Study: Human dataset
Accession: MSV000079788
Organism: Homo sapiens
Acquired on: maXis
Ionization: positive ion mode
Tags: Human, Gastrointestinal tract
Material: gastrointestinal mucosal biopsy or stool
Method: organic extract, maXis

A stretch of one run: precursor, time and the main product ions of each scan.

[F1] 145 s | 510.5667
136.072 = 100
110.068 = 76
175.113 = 56
488.265 = 45
209.096 = 36
337.186 = 31
266.115 = 30
304.151 = 26
201.080 = 26
417.230 = 25
287.124 = 21
269.115 = 21
173.086 = 20
181.102 = 20
365.181 = 19
102.052 = 18
248.105 = 16
157.129 = 16

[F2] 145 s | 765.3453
110.068 = 100
765.344 = 93
337.187 = 60
365.180 = 42
181.103 = 33
266.115 = 29
436.216 = 29
651.779 = 28
175.113 = 25
209.095 = 24
488.268 = 21
408.220 = 19
745.358 = 18
652.285 = 18
756.340 = 12
164.113 = 12
652.787 = 12
338.187 = 12

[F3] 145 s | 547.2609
157.128 = 100
136.071 = 55
185.122 = 49
393.125 = 32
279.085 = 25
258.135 = 22
129.098 = 20
143.077 = 20
256.158 = 20
110.068 = 16
276.144 = 15
240.123 = 15
187.101 = 14
535.230 = 14
129.061 = 14
147.108 = 13
257.116 = 12
336.105 = 12

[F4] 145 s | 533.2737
173.123 = 100
313.141 = 78
244.121 = 74
201.117 = 67
331.149 = 58
187.102 = 38
203.132 = 30
129.097 = 25
169.092 = 24
226.109 = 24
426.221 = 22
229.107 = 21
216.125 = 21
145.055 = 20
173.088 = 19
398.224 = 18
312.179 = 18
245.124 = 17

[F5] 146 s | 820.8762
342.116 = 100
413.152 = 67
472.258 = 32
360.126 = 30
241.073 = 27
640.336 = 25
431.158 = 24
324.104 = 21
259.083 = 19
102.056 = 18
213.080 = 18
605.800 = 18
129.097 = 18
204.080 = 16
141.098 = 15
818.416 = 15
343.120 = 15
473.260 = 14

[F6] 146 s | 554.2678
157.128 = 100
185.121 = 87
256.156 = 40
136.071 = 33
336.108 = 27
143.077 = 23
258.135 = 23
147.107 = 21
279.087 = 19
193.089 = 19
187.101 = 18
221.084 = 18
407.141 = 16
276.145 = 15
129.098 = 14
115.083 = 14
130.081 = 12
375.209 = 10

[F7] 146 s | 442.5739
129.098 = 100
185.049 = 76
169.091 = 60
175.113 = 60
230.069 = 52
141.098 = 48
143.112 = 44
271.167 = 34
298.129 = 31
158.087 = 31
168.071 = 30
230.141 = 30
439.249 = 30
186.079 = 25
195.033 = 25
143.041 = 24
254.139 = 24
213.042 = 21

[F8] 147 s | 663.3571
230.068 = 100
456.276 = 34
663.358 = 30
202.074 = 25
175.113 = 20
129.098 = 18
299.163 = 18
343.149 = 15
213.044 = 15
230.142 = 14
439.248 = 12
185.049 = 11
186.080 = 11
483.776 = 11
298.127 = 10
457.283 = 10
195.033 = 9
242.142 = 9

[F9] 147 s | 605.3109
129.097 = 100
156.071 = 63
173.123 = 62
187.101 = 45
161.086 = 35
297.116 = 31
327.151 = 31
110.068 = 30
136.071 = 29
183.144 = 25
201.118 = 25
227.106 = 24
326.167 = 24
187.065 = 23
199.100 = 22
228.162 = 21
331.147 = 21
229.110 = 20

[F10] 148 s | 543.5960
226.147 = 100
213.079 = 82
284.114 = 65
129.098 = 51
471.311 = 33
185.085 = 29
127.047 = 27
201.116 = 24
286.129 = 23
383.178 = 21
173.050 = 21
187.065 = 18
145.056 = 18
156.071 = 18
355.184 = 16
246.172 = 16
147.108 = 15
171.106 = 15

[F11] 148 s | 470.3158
244.155 = 100
129.098 = 98
136.071 = 70
110.067 = 62
169.128 = 55
201.113 = 44
143.110 = 40
186.114 = 38
297.116 = 36
200.131 = 36
120.077 = 35
255.114 = 34
171.106 = 32
259.071 = 32
229.112 = 31
181.076 = 31
187.100 = 30
352.180 = 30

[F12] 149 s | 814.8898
226.146 = 100
286.128 = 83
471.312 = 76
814.888 = 75
355.150 = 62
284.116 = 57
456.190 = 53
578.288 = 50
171.069 = 49
373.161 = 43
773.407 = 43
325.207 = 42
446.214 = 38
343.110 = 33
147.108 = 32
213.079 = 31
328.139 = 31
729.385 = 30

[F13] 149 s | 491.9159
244.157 = 100
129.098 = 86
414.221 = 27
290.089 = 25
147.108 = 21
396.210 = 20
283.132 = 18
187.102 = 17
171.106 = 16
186.118 = 16
217.075 = 15
272.079 = 15
301.142 = 14
302.127 = 14
203.061 = 13
126.051 = 13
171.071 = 13
102.052 = 12

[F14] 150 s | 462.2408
219.127 = 100
145.057 = 56
244.121 = 50
132.098 = 47
187.101 = 44
117.061 = 35
173.123 = 33
247.067 = 32
244.158 = 27
129.097 = 21
331.150 = 18
226.111 = 16
201.062 = 14
216.127 = 13
201.116 = 12
215.097 = 12
175.115 = 12
313.140 = 11

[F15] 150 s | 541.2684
129.099 = 100
143.113 = 84
227.104 = 77
185.087 = 75
156.072 = 74
213.082 = 69
286.129 = 60
110.070 = 57
226.147 = 55
209.093 = 49
120.077 = 44
173.123 = 43
159.072 = 42
344.182 = 42
284.116 = 40
145.056 = 40
187.067 = 38
104.052 = 37

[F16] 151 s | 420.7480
284.114 = 100
155.076 = 89
199.173 = 45
218.142 = 28
147.108 = 23
397.193 = 21
130.082 = 20
187.064 = 20
129.098 = 18
307.667 = 17
256.120 = 17
127.082 = 17
285.115 = 16
300.145 = 16
331.221 = 13
369.199 = 13
159.071 = 9
243.125 = 7

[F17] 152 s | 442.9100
344.180 = 100
217.074 = 76
129.098 = 62
441.228 = 46
189.081 = 43
248.151 = 39
330.154 = 31
345.182 = 26
130.081 = 25
228.127 = 22
230.142 = 21
169.127 = 20
298.128 = 20
173.122 = 20
199.173 = 18
242.105 = 17
187.100 = 17
316.184 = 17

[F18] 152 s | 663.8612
129.098 = 100
663.864 = 74
248.151 = 59
147.107 = 28
284.150 = 28
127.083 = 26
173.086 = 23
182.120 = 23
312.145 = 20
141.096 = 20
130.048 = 19
266.178 = 19
212.095 = 19
230.102 = 18
286.126 = 18
294.132 = 18
185.088 = 18
230.139 = 18

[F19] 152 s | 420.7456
284.112 = 100
155.075 = 89
199.173 = 45
147.107 = 36
218.141 = 33
256.118 = 29
187.063 = 29
129.097 = 27
397.189 = 25
130.080 = 21
127.081 = 16
300.142 = 16
307.666 = 16
369.197 = 15
331.219 = 14
285.115 = 14
215.130 = 10
159.070 = 10

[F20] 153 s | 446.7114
120.076 = 100
175.111 = 79
136.071 = 48
201.114 = 46
230.068 = 44
159.085 = 40
129.098 = 37
269.112 = 36
215.130 = 34
197.120 = 32
169.127 = 30
259.096 = 29
147.106 = 28
272.123 = 28
226.144 = 23
183.115 = 23
200.131 = 22
158.086 = 21

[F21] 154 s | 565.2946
215.132 = 100
129.099 = 77
226.111 = 44
240.127 = 38
213.079 = 31
243.126 = 29
120.077 = 28
102.052 = 25
214.111 = 22
104.051 = 21
244.123 = 19
186.119 = 19
262.130 = 19
357.165 = 18
368.184 = 15
201.081 = 15
409.196 = 15
147.107 = 14

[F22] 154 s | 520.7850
127.083 = 100
413.189 = 58
169.127 = 54
155.076 = 53
197.121 = 46
129.099 = 42
217.074 = 41
395.176 = 34
110.068 = 33
284.152 = 32
330.153 = 31
133.080 = 25
136.071 = 24
298.125 = 24
248.153 = 23
361.234 = 20
196.137 = 19
130.082 = 18

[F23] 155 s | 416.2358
175.114 = 100
215.131 = 87
116.067 = 87
143.077 = 64
401.272 = 63
156.108 = 60
171.070 = 59
199.174 = 56
243.123 = 49
288.193 = 47
161.086 = 42
158.085 = 42
231.087 = 38
159.108 = 33
271.168 = 32
203.096 = 30
197.122 = 28
213.081 = 27

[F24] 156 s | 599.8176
492.274 = 100
248.151 = 85
155.076 = 83
413.187 = 74
127.082 = 71
492.775 = 66
526.267 = 56
198.080 = 53
169.128 = 51
330.154 = 44
217.074 = 39
147.107 = 35
120.077 = 35
493.275 = 34
141.061 = 32
230.140 = 29
197.121 = 27
441.253 = 27

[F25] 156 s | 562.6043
159.086 = 100
129.098 = 89
170.055 = 80
416.244 = 59
244.084 = 58
215.106 = 56
120.077 = 53
175.112 = 45
201.079 = 43
315.117 = 43
313.147 = 38
186.118 = 37
245.067 = 37
201.116 = 36
232.131 = 33
132.076 = 33
355.161 = 32
214.110 = 32

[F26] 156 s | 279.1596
120.077 = 100
103.051 = 21
149.018 = 13
121.079 = 11
166.081 = 7
167.098 = 5

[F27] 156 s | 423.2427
173.122 = 100
129.098 = 88
201.117 = 71
147.107 = 56
272.152 = 51
226.110 = 42
130.082 = 36
317.206 = 36
110.069 = 35
120.076 = 34
204.128 = 33
143.040 = 31
187.097 = 30
221.001 = 28
157.128 = 24
245.065 = 24
215.133 = 22
183.106 = 21

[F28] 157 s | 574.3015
215.130 = 100
243.124 = 88
172.066 = 42
173.122 = 29
201.116 = 29
342.190 = 29
354.164 = 28
285.147 = 25
197.120 = 24
185.159 = 23
372.173 = 22
329.139 = 18
144.071 = 18
213.154 = 17
129.098 = 16
216.132 = 15
127.046 = 14
268.118 = 14

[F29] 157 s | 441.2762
244.155 = 100
171.106 = 44
299.158 = 39
200.094 = 32
147.107 = 31
242.139 = 27
284.184 = 27
172.102 = 24
143.112 = 22
155.075 = 22
131.113 = 19
226.145 = 18
129.097 = 17
282.133 = 15
281.149 = 15
357.233 = 15
313.173 = 14
182.085 = 14

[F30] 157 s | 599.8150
155.074 = 100
413.184 = 72
492.270 = 71
129.096 = 70
127.080 = 68
169.125 = 67
248.149 = 66
330.151 = 63
141.059 = 49
120.075 = 47
229.145 = 47
171.104 = 39
492.769 = 39
294.171 = 38
198.080 = 38
526.263 = 35
242.141 = 34
217.072 = 33

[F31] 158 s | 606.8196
155.074 = 100
492.271 = 67
127.081 = 62
248.149 = 48
136.071 = 47
526.264 = 45
212.094 = 37
169.126 = 32
197.121 = 32
242.141 = 31
169.090 = 29
205.087 = 26
129.097 = 26
133.081 = 26
330.151 = 26
243.128 = 24
429.218 = 24
361.228 = 24

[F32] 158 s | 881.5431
881.544 = 100
313.175 = 37
525.315 = 37
412.237 = 34
244.154 = 25
242.140 = 23
638.393 = 19
426.251 = 16
526.320 = 13
299.159 = 12
470.312 = 12
357.233 = 11
217.109 = 11
284.185 = 10
539.335 = 9
413.237 = 9
497.329 = 7
395.209 = 7

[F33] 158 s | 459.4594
110.067 = 100
136.070 = 100
120.076 = 53
237.113 = 50
235.109 = 37
166.054 = 22
207.115 = 20
162.096 = 18
257.129 = 16
400.144 = 16
130.081 = 15
195.079 = 15
285.123 = 14
192.093 = 14
283.132 = 13
147.107 = 13
212.110 = 12
129.097 = 11

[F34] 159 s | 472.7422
428.236 = 100
169.124 = 60
175.109 = 42
242.134 = 38
231.099 = 30
197.117 = 28
411.211 = 27
143.110 = 27
232.126 = 25
215.101 = 25
120.075 = 25
101.066 = 22
331.187 = 22
429.237 = 21
158.084 = 20
248.124 = 18
230.115 = 16
171.103 = 15

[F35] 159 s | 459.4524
110.065 = 100
136.068 = 75
120.074 = 57
237.109 = 52
235.104 = 32
147.105 = 25
400.136 = 23
130.078 = 23
166.051 = 21
195.074 = 20
257.123 = 19
285.118 = 19
129.096 = 18
174.082 = 18
159.084 = 16
225.085 = 15
137.070 = 14
192.092 = 14

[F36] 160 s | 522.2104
260.091 = 100
175.079 = 96
203.072 = 86
143.109 = 79
127.080 = 46
345.173 = 30
171.102 = 25
150.051 = 21
129.094 = 17
110.065 = 15
120.074 = 15
204.075 = 14
144.114 = 14
209.090 = 12
157.051 = 11
159.082 = 11
189.057 = 10
199.043 = 10

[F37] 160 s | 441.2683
201.111 = 100
215.126 = 82
260.182 = 75
147.104 = 73
272.145 = 64
127.044 = 52
172.062 = 51
173.118 = 39
144.070 = 38
402.247 = 33
343.174 = 33
185.115 = 30
240.119 = 27
130.079 = 26
129.096 = 25
229.145 = 24
199.166 = 23
268.120 = 22

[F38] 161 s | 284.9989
108.037 = 100
156.000 = 80
130.007 = 15
92.043 = 15
157.002 = 6
109.039 = 4

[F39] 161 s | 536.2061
237.105 = 100
110.063 = 78
136.065 = 72
120.072 = 49
235.099 = 34
233.145 = 31
207.105 = 27
192.087 = 26
147.066 = 23
238.107 = 23
155.998 = 22
251.105 = 19
130.040 = 18
283.120 = 17
257.119 = 16
166.048 = 16
174.078 = 15
265.098 = 13

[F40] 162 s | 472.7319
120.072 = 100
233.146 = 23
446.225 = 23
248.140 = 18
147.101 = 15
207.096 = 14
349.180 = 13
181.083 = 10
282.123 = 9
103.046 = 9
199.091 = 9
230.132 = 8
171.100 = 7
121.074 = 7
428.221 = 7
359.162 = 6
235.090 = 6
130.076 = 6

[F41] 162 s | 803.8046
265.095 = 100
237.104 = 87
598.233 = 70
120.071 = 52
147.066 = 44
672.260 = 41
201.107 = 36
387.190 = 31
344.126 = 30
136.063 = 28
235.099 = 28
500.181 = 25
699.282 = 25
110.063 = 25
207.107 = 24
803.803 = 24
266.096 = 22
589.217 = 22

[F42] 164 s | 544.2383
267.097 = 100
446.226 = 78
120.073 = 62
156.001 = 55
203.101 = 53
285.000 = 42
295.092 = 41
282.122 = 39
175.074 = 36
248.142 = 35
129.093 = 33
147.102 = 33
187.131 = 28
201.107 = 27
231.096 = 27
428.214 = 26
344.172 = 22
215.121 = 22

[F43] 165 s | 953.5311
953.534 = 100
614.304 = 39
284.100 = 23
397.176 = 21
615.307 = 16
331.210 = 14
227.158 = 13
468.208 = 12
727.382 = 12
402.132 = 10
736.402 = 8
623.329 = 7
398.177 = 7
486.218 = 7
510.253 = 7
155.999 = 7
469.228 = 6
369.186 = 6

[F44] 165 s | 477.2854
284.112 = 100
199.172 = 92
227.165 = 64
155.075 = 56
397.191 = 26
129.098 = 23
256.117 = 20
218.141 = 19
300.143 = 19
130.083 = 18
285.115 = 17
369.196 = 16
200.174 = 16
127.081 = 16
147.108 = 14
440.230 = 14
307.668 = 13
331.217 = 10

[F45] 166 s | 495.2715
120.077 = 100
219.139 = 58
215.133 = 57
136.069 = 55
233.155 = 41
121.077 = 38
226.070 = 36
175.111 = 32
159.085 = 31
183.107 = 31
268.153 = 29
297.144 = 28
243.126 = 28
404.207 = 27
185.154 = 26
187.098 = 26
202.075 = 22
263.126 = 21

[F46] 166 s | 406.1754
136.071 = 100
110.067 = 74
237.114 = 68
303.133 = 44
235.108 = 37
166.055 = 35
120.077 = 28
257.129 = 26
192.095 = 22
207.114 = 20
162.092 = 15
111.065 = 14
135.063 = 13
138.058 = 13
313.115 = 12
382.173 = 12
119.045 = 12
400.180 = 11

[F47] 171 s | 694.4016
185.162 = 100
213.156 = 96
229.151 = 63
329.154 = 46
283.170 = 40
155.078 = 40
387.195 = 39
129.100 = 38
173.124 = 30
490.263 = 29
254.144 = 28
230.157 = 27
166.082 = 27
221.086 = 27
199.105 = 25
458.231 = 25
475.242 = 25
201.120 = 25

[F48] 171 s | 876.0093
876.003 = 100
147.110 = 69
215.135 = 56
129.101 = 46
284.120 = 40
216.091 = 39
212.098 = 38
218.150 = 36
169.129 = 35
202.117 = 35
315.163 = 32
397.197 = 32
213.120 = 32
243.128 = 31
331.142 = 31
229.150 = 30
355.172 = 30
614.339 = 30

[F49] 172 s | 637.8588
199.178 = 100
227.172 = 96
326.239 = 36
171.146 = 19
228.175 = 18
136.075 = 17
199.141 = 16
175.117 = 13
256.140 = 13
284.136 = 12
213.157 = 12
344.177 = 11
200.180 = 10
404.218 = 10
159.090 = 10
263.137 = 8
286.147 = 8
327.242 = 8

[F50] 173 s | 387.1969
255.119 = 100
387.196 = 51
183.062 = 39
195.098 = 30
181.082 = 25
256.124 = 24
179.104 = 20
138.064 = 16
123.043 = 14
237.102 = 11
136.075 = 10
133.086 = 8
197.077 = 8
197.114 = 8
123.082 = 8
182.085 = 7
184.068 = 7
217.123 = 7

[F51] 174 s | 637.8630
199.179 = 100
227.173 = 65
133.085 = 56
144.076 = 53
177.112 = 46
166.089 = 38
171.149 = 27
326.241 = 26
102.069 = 23
213.156 = 23
124.078 = 19
235.140 = 18
387.194 = 18
129.065 = 18
159.089 = 18
309.161 = 18
256.144 = 17
401.211 = 17

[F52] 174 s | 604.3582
133.085 = 100
102.067 = 69
177.109 = 46
215.138 = 44
221.138 = 41
199.180 = 38
136.075 = 35
157.132 = 33
120.081 = 33
388.197 = 31
129.103 = 30
175.094 = 30
312.182 = 28
277.154 = 27
227.177 = 26
156.079 = 26
242.148 = 25
387.199 = 25

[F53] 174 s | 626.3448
623.029 = 100
624.028 = 26
626.346 = 22
133.085 = 12
229.153 = 12
541.007 = 11
173.127 = 9
102.066 = 8
413.973 = 8
622.024 = 7
124.080 = 5
201.121 = 5
559.019 = 5
193.081 = 5
478.988 = 5
166.087 = 5
456.989 = 4
186.967 = 4

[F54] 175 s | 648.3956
133.088 = 100
102.070 = 50
177.115 = 43
124.083 = 43
155.103 = 36
221.142 = 35
159.092 = 27
144.078 = 25
169.135 = 23
110.074 = 22
184.068 = 21
129.103 = 20
422.238 = 20
104.054 = 18
146.094 = 18
231.068 = 17
183.157 = 17
343.174 = 16

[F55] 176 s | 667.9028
133.088 = 100
177.112 = 88
129.103 = 62
120.085 = 44
102.070 = 37
622.029 = 34
146.095 = 28
166.092 = 28
144.077 = 23
188.104 = 22
383.206 = 22
221.141 = 22
230.114 = 21
397.202 = 20
369.187 = 19
268.167 = 18
388.217 = 18
124.082 = 18

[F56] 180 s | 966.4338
244.125 = 100
296.149 = 72
201.091 = 46
385.181 = 46
314.155 = 44
513.218 = 35
357.192 = 34
726.297 = 33
839.361 = 27
313.135 = 26
297.150 = 23
966.436 = 23
736.313 = 23
325.133 = 22
526.211 = 21
570.228 = 20
173.099 = 20
200.071 = 20

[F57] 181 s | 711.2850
227.138 = 100
199.148 = 54
326.190 = 39
136.055 = 22
228.141 = 21
244.126 = 21
171.121 = 16
199.111 = 16
284.092 = 15
185.134 = 15
327.193 = 14
213.128 = 14
263.097 = 14
418.152 = 13
325.111 = 13
201.094 = 11
235.103 = 10
425.242 = 10

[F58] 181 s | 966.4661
296.159 = 100
244.134 = 97
201.098 = 61
357.202 = 50
726.321 = 48
385.193 = 46
314.165 = 41
513.236 = 33
200.079 = 32
325.147 = 32
185.107 = 28
215.111 = 28
623.273 = 28
313.147 = 27
839.388 = 27
453.187 = 26
470.272 = 25
183.088 = 24

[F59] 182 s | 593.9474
343.121 = 100
133.069 = 57
344.124 = 53
177.090 = 34
102.055 = 29
297.129 = 26
345.135 = 25
221.110 = 19
327.176 = 17
124.065 = 16
309.097 = 16
155.077 = 14
110.058 = 13
591.238 = 13
166.067 = 12
159.072 = 12
146.077 = 12
466.172 = 11

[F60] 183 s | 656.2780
133.080 = 100
177.104 = 56
144.071 = 51
175.083 = 44
120.075 = 39
166.082 = 39
124.077 = 34
247.117 = 34
260.094 = 34
102.063 = 33
201.113 = 32
221.128 = 30
202.073 = 28
132.097 = 25
188.093 = 25
127.080 = 25
345.179 = 24
155.094 = 23

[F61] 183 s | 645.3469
133.080 = 100
177.105 = 50
124.074 = 40
144.068 = 32
146.088 = 20
221.129 = 20
155.092 = 19
102.063 = 18
166.082 = 15
525.262 = 14
129.097 = 13
215.126 = 13
175.087 = 13
244.152 = 12
297.160 = 12
188.096 = 11
201.120 = 11
237.071 = 10

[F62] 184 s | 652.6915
133.081 = 100
177.104 = 55
124.076 = 45
113.055 = 33
144.070 = 24
102.063 = 20
221.129 = 20
155.093 = 18
188.095 = 17
454.226 = 15
166.078 = 15
117.088 = 15
201.114 = 15
247.116 = 15
146.086 = 15
244.106 = 14
265.152 = 14
175.086 = 14

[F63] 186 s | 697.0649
133.084 = 100
177.108 = 91
102.067 = 29
146.092 = 21
155.099 = 18
124.080 = 16
166.086 = 16
176.096 = 14
130.085 = 13
223.097 = 13
276.148 = 13
134.088 = 13
144.077 = 13
136.069 = 13
279.134 = 12
159.097 = 12
525.272 = 12
199.131 = 11

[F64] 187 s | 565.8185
133.084 = 100
177.110 = 39
124.079 = 34
102.067 = 26
146.092 = 24
144.075 = 22
155.096 = 16
221.137 = 12
295.145 = 11
188.100 = 11
152.061 = 10
210.110 = 10
166.088 = 9
196.080 = 8
201.115 = 8
131.057 = 8
481.263 = 8
393.215 = 7

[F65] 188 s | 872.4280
260.110 = 100
345.200 = 55
175.093 = 53
203.088 = 48
373.196 = 39
143.120 = 32
451.234 = 28
127.089 = 22
564.322 = 22
793.395 = 21
175.121 = 18
246.094 = 13
261.113 = 13
346.203 = 12
872.424 = 11
304.166 = 11
302.157 = 11
171.115 = 10

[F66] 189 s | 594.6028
133.088 = 100
177.115 = 87
144.079 = 52
102.070 = 46
124.082 = 44
146.095 = 25
166.092 = 24
104.057 = 15
243.125 = 14
134.091 = 14
138.032 = 14
481.267 = 13
196.088 = 13
174.078 = 12
353.194 = 12
210.120 = 12
221.141 = 12
127.090 = 12

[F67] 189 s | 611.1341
133.090 = 100
102.071 = 52
177.118 = 47
124.085 = 24
146.099 = 23
144.080 = 19
155.103 = 17
166.094 = 15
168.109 = 10
221.146 = 10
481.272 = 6
139.056 = 6
188.112 = 5
131.073 = 5
199.128 = 5
120.081 = 5
113.066 = 5
595.345 = 5

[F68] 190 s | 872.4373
260.112 = 100
203.090 = 66
373.199 = 55
345.205 = 52
175.094 = 43
143.121 = 36
564.334 = 27
127.090 = 23
104.056 = 17
189.076 = 17
742.449 = 17
428.245 = 17
261.117 = 16
304.171 = 16
287.141 = 16
374.204 = 16
144.083 = 15
793.401 = 15

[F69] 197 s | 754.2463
133.094 = 100
177.122 = 50
102.074 = 45
124.088 = 41
146.102 = 25
155.108 = 18
144.086 = 15
221.151 = 13
166.100 = 11
168.116 = 10
199.137 = 9
131.078 = 8
134.098 = 8
188.116 = 8
111.080 = 7
117.098 = 6
254.155 = 6
115.081 = 6

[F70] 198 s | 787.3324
133.105 = 100
177.136 = 74
102.082 = 50
124.098 = 42
146.114 = 37
155.121 = 21
221.168 = 17
199.151 = 13
166.113 = 13
168.131 = 13
144.096 = 11
175.121 = 10
188.130 = 9
134.108 = 9
117.108 = 8
210.145 = 8
190.147 = 7
131.086 = 7

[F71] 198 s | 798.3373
133.105 = 100
177.137 = 53
124.098 = 40
102.082 = 38
146.114 = 37
155.121 = 17
168.131 = 14
221.169 = 14
166.113 = 12
144.098 = 10
131.089 = 7
117.107 = 7
113.075 = 6
190.146 = 6
134.108 = 6
175.120 = 5
199.152 = 5
178.139 = 5

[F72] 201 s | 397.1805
204.000 = 100
219.992 = 53
221.988 = 24
169.036 = 23
205.997 = 20
168.029 = 17
267.954 = 15
205.003 = 15
330.982 = 10
346.943 = 10
217.085 = 9
180.013 = 9
97.051 = 9
199.038 = 9
327.131 = 8
171.045 = 8
129.998 = 8
326.951 = 8

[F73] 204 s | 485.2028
133.061 = 100
102.048 = 48
177.078 = 33
174.039 = 25
152.032 = 25
124.057 = 18
146.067 = 15
221.099 = 14
218.057 = 13
204.975 = 12
139.024 = 12
196.050 = 11
162.997 = 11
155.068 = 10
251.032 = 10
138.009 = 9
359.124 = 9
190.082 = 9

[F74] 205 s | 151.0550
105.056 = 100
91.043 = 46
103.041 = 35
107.071 = 24
133.047 = 23
106.058 = 16
92.048 = 9
134.052 = 5
102.030 = 4
